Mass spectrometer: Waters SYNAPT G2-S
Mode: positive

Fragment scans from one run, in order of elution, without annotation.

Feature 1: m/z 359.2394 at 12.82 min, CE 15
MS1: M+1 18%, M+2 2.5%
strong (>30%): 359.240
medium (5-30%): 136.008 139.895 161.056 186.118 229.122 247.100 289.244 304.161 355.177

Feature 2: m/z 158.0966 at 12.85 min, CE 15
strong (>30%): 98.090 104.048 110.083 117.055 121.074 122.071 134.071 144.070 156.080 158.098

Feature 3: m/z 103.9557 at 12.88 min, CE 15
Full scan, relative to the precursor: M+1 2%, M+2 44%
strong (>30%): 98.668 102.113

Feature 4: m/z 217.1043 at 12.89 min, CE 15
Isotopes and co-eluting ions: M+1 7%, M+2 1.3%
strong (>30%): 135.091 147.092 148.113 149.097 170.945 173.075 175.145 181.084 188.145 193.995

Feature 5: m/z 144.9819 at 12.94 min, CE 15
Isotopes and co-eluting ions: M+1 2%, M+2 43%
strong (>30%): 101.996 103.093 103.955 105.045 105.954 130.067 133.089 134.074 144.982

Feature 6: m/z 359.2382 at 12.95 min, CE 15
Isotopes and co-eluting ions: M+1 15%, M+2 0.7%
strong (>30%): 359.240
medium (5-30%): 114.896 229.068 234.933 268.308 306.162 313.191 342.271
weak (<5%): 94.912 174.100

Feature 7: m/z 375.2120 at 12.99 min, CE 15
strong (>30%): 184.090 226.060 258.157 260.155 270.248 292.198 315.196 336.127 345.304
medium (5-30%): 214.109

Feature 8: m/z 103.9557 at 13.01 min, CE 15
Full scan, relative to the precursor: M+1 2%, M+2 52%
strong (>30%): 52.960 56.951 62.890 66.999 67.933 71.094 75.089 84.977 89.990 94.972

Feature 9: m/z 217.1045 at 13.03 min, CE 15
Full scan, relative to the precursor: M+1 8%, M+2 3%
strong (>30%): 135.045 136.114 145.074 147.057 148.090 161.095 187.130 192.165 199.120 201.096

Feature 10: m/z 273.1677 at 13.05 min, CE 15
strong (>30%): 104.087 108.055 148.090 190.109 202.163 209.905 213.111 217.051 219.100 231.142

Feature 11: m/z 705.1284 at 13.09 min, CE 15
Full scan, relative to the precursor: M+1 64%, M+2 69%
strong (>30%): 705.128
weak (<5%): 204.250 251.005 301.233 437.231 462.849 491.383 495.268 690.714 693.406

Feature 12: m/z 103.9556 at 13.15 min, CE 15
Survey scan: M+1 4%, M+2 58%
strong (>30%): 55.031 62.916 68.961 69.029 77.038 79.026 79.947 81.982 93.914 96.072

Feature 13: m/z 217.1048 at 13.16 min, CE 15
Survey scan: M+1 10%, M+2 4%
strong (>30%): 111.055 123.041 125.088 133.076 134.067 147.090 158.097 169.130 173.109 217.106

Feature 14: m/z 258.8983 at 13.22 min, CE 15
strong (>30%): 97.021 129.069 172.085 218.141 245.095
medium (5-30%): 176.099 177.109 179.113 190.019 229.142

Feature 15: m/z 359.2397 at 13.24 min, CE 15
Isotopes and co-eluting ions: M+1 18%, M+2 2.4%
strong (>30%): 359.240
medium (5-30%): 90.975 203.115 259.122
weak (<5%): 237.117 254.120 279.088 294.714 302.140 343.799

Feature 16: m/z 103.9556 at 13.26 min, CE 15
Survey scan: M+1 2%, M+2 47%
strong (>30%): 51.029 62.088 67.094 72.057 72.900 87.874 90.042 90.099 95.862 102.009

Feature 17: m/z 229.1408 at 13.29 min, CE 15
strong (>30%): 148.088 173.109
medium (5-30%): 129.072 140.820 144.078 158.100 171.070 175.089 179.078 210.085

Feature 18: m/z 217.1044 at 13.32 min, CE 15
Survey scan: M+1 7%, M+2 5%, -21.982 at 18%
strong (>30%): 91.027 139.124 148.085 150.186 158.067 159.063 163.085 173.083 202.133 202.157

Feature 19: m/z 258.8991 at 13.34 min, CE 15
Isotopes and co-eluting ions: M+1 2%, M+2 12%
strong (>30%): 87.023 143.858 176.145 188.142 190.977 227.164 230.176 231.225 232.838 246.058

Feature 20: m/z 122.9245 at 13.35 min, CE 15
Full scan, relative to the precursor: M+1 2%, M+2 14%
strong (>30%): 50.987 78.034 84.053 107.060 108.062

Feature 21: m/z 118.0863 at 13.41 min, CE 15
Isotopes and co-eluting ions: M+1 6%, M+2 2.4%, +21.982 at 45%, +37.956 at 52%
strong (>30%): 52.955 56.973 61.927 73.890 79.050 84.016 84.025 92.044 114.076 115.898

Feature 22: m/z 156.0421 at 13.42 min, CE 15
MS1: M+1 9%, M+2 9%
strong (>30%): 91.054 95.061 115.053 115.965 116.968 120.947 130.066 144.085
medium (5-30%): 116.964

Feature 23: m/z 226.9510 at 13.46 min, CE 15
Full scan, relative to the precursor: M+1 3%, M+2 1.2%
strong (>30%): 86.071 100.957 114.954 130.898 144.989 182.097
medium (5-30%): 56.965 83.008 148.089 172.087

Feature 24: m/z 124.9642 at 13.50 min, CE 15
strong (>30%): 109.523 117.184
medium (5-30%): 60.953 117.792

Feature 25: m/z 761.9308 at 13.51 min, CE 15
strong (>30%): 264.266 599.379 723.805 753.418
medium (5-30%): 87.047 265.280 599.886 609.397 677.832 681.006

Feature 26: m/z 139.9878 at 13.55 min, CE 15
strong (>30%): 50.930 69.085 75.100 84.987 100.943 116.866 127.968
medium (5-30%): 82.979 96.093 108.069

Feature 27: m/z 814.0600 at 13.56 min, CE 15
strong (>30%): 217.084 251.861 361.040 363.327 515.861 643.823 681.720 682.338 746.338 780.975

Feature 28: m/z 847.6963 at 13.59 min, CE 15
strong (>30%): 111.053 318.149 627.781 647.949 672.799 672.917 738.513 742.502 819.392 833.754

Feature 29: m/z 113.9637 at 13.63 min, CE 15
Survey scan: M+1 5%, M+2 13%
strong (>30%): 67.042 101.916 106.088 108.120
medium (5-30%): 51.971 56.071 77.957 95.995 103.070 103.876

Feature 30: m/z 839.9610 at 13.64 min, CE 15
strong (>30%): 108.143 305.040 524.949 639.168 661.596 691.555 695.357 743.846 754.854 762.856
